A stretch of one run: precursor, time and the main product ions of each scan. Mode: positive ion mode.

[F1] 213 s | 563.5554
strong (>30%): 136.0633 563.5569
medium (5-30%): 137.0617 186.0514 235.0126 261.1237 275.9895 323.9036 376.9368 394.0020 412.0182 428.0304 444.6692 486.0007 494.0481 508.0012 531.4971 553.1432

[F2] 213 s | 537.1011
strong (>30%): 136.0618 231.0456 428.0369 508.0051 537.1015
medium (5-30%): 136.0320 166.0587 210.9949 261.0567 317.3921 340.9009 347.9441 437.1489 438.4690 464.1260 472.3776 501.5479 534.9795

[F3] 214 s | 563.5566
strong (>30%): 136.0622 428.0363 563.5621
medium (5-30%): 213.9824 259.1106 312.0568 314.0392 339.9021 381.9848 384.7617 394.0045 395.0141 397.0062 410.0168 411.0330 508.0096 536.0171 561.3121

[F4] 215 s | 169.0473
strong (>30%): 169.0462
medium (5-30%): 85.0282 95.0870 113.9194 125.9714 126.9768 146.0359 165.0071
weak (<5%): 146.9904 158.9672

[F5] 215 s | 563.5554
strong (>30%): 136.0617 314.0378 428.0335 508.0005 563.5577
medium (5-30%): 159.0599 245.0540 250.8811 268.8961 272.7411 315.0439 330.0573 354.1111 394.0150 410.0217 429.0325 463.9536 493.8315

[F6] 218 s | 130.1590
strong (>30%): 130.1614
medium (5-30%): 88.9498 113.0332 113.9415 119.0134 120.0257

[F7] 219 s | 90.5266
strong (>30%): 87.0040
medium (5-30%): 77.9990 78.9993 79.0175 88.0220

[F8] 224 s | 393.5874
strong (>30%): 136.0611 348.0696
medium (5-30%): 137.0654 243.0882 341.1263 349.0744 359.1411
weak (<5%): 99.0457 178.0733 214.0723 216.0774 232.0452 244.0909 297.1005 312.0820 350.0729 360.4189 385.8637

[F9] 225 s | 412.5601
strong (>30%): 136.0622
medium (5-30%): 137.0648 257.1107 281.0334 299.0473 300.0383 335.0754 341.0606 348.0683 397.0264 400.7452
weak (<5%): 213.1156 231.0434 288.1288 296.9561 349.0750 379.0163 388.1068

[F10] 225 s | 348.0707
strong (>30%): 123.1173 136.0621 348.0712
medium (5-30%): 110.0698 123.0135 137.0581 158.9688 169.9888 178.0772 185.0785 246.9165 268.0414 291.0769 306.0815 313.1199 330.7952 331.1326 346.2225

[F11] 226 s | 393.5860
strong (>30%): 136.0615 348.0689
medium (5-30%): 97.0239 137.0605 323.1121 342.0778
weak (<5%): 198.0651 199.1046 208.0853 214.0714 220.0968 243.0858 300.6870 319.2345 341.1259 344.1235 359.1332 391.7001

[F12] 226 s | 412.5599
strong (>30%): 136.0615
medium (5-30%): 136.9273 143.1263 155.0812 187.1124 268.1796 318.9645 348.0763 350.0214 359.0734 379.0125 397.7224 404.1947 408.8556 411.0335
weak (<5%): 246.0600 266.9284 370.1245

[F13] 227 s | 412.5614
strong (>30%): 136.0618 348.0715
medium (5-30%): 137.0591 159.0923 165.1099 189.0315 213.1647 220.1018 239.0596 249.0494 317.0510 322.6747 329.0687 334.9460 348.9286 354.1237 397.0850 410.0272

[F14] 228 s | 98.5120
strong (>30%): 87.0041 96.0090
medium (5-30%): 78.0034 81.9589 95.0115
weak (<5%): 88.0043

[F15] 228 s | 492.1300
strong (>30%): 179.0460 308.0894 417.0902 492.1266
medium (5-30%): 76.0203 123.0858 157.0187 162.0198 234.0578 245.0500 310.0852 363.0826 384.0089 429.7036 434.4504 449.5484 452.7008 490.1854

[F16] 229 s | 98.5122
strong (>30%): 87.0053 96.0096
medium (5-30%): 76.9973 86.0059 95.0104

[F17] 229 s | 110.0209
strong (>30%): 87.0042 96.0088 99.0111
medium (5-30%): 77.9982 81.9360 82.9972 90.9507 99.0775

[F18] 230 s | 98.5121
strong (>30%): 77.9966 87.0044 96.0099
medium (5-30%): 77.0002

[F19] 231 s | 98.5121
strong (>30%): 86.0070 87.0033 88.0066 88.9823 95.0306 96.0090 96.9963

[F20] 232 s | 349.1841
strong (>30%): 349.1817
medium (5-30%): 86.0959 111.0739 150.0539 155.0806 181.1568 243.1109 249.1378 254.0446 255.8970 260.9215 263.0072 280.8818 311.0072 317.7187 334.1504 337.1660 341.8068

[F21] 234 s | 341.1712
strong (>30%): 136.0737 341.1703
medium (5-30%): 85.0201 123.0565 137.0766 144.1087 161.0444 195.0766 225.0303 236.1034 259.1510 265.0897 280.1074 282.0934 283.1041 284.0575 309.9431 314.0208

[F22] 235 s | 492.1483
strong (>30%): 339.0511 492.1487
medium (5-30%): 85.0282 135.0805 136.0798 145.0644 154.0520 167.0557 199.0751 236.9691 265.0280 342.0741 345.1042 363.1017 389.0211 474.1428 482.9190 490.3044

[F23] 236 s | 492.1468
strong (>30%): 339.0534 492.1495
medium (5-30%): 145.0605 185.0655 199.0235 199.0736 210.0138 243.0406 264.0296 301.0873 325.0935 341.0582 345.0940 380.1364 411.9689 474.1321 475.1392 487.8721

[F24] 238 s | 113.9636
strong (>30%): 113.9629
medium (5-30%): 88.0243 90.9468 99.0081 100.9474 101.9472 112.0412
weak (<5%): 97.9896

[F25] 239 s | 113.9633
strong (>30%): 90.9467 113.9630
medium (5-30%): 100.9417 102.9773 111.9695

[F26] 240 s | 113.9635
strong (>30%): 113.9639
medium (5-30%): 90.9464 93.9804 95.9722 100.9249 100.9413

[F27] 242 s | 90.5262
strong (>30%): 87.0046 88.0241
medium (5-30%): 79.0178 86.9827

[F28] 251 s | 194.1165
strong (>30%): 135.0440 194.1204
medium (5-30%): 98.9734 128.9836 130.9587 134.9394 146.9743 151.9413 151.9720 152.9507 170.0240 170.0519 170.9440 177.1121 178.9933 187.9637
weak (<5%): 126.9216

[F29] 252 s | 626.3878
strong (>30%): 129.1015 186.1260 626.3804
medium (5-30%): 169.1328 209.2191 227.9786 269.1285 310.0953 321.9213 382.2432 417.1406 419.0251 440.9958 460.1863 467.4147 474.9195 624.3669 624.8223

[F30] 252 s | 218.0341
strong (>30%): 98.9753 116.9862 140.0028 154.8874 155.0842 158.9952 166.0236 174.9908 176.9950 182.9683 185.2400 190.0318 191.0127 195.0224 195.9470 196.0567 202.1172 218.0316

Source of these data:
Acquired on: maXis
Run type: pooled QC
Study: CalTech murine model autism study
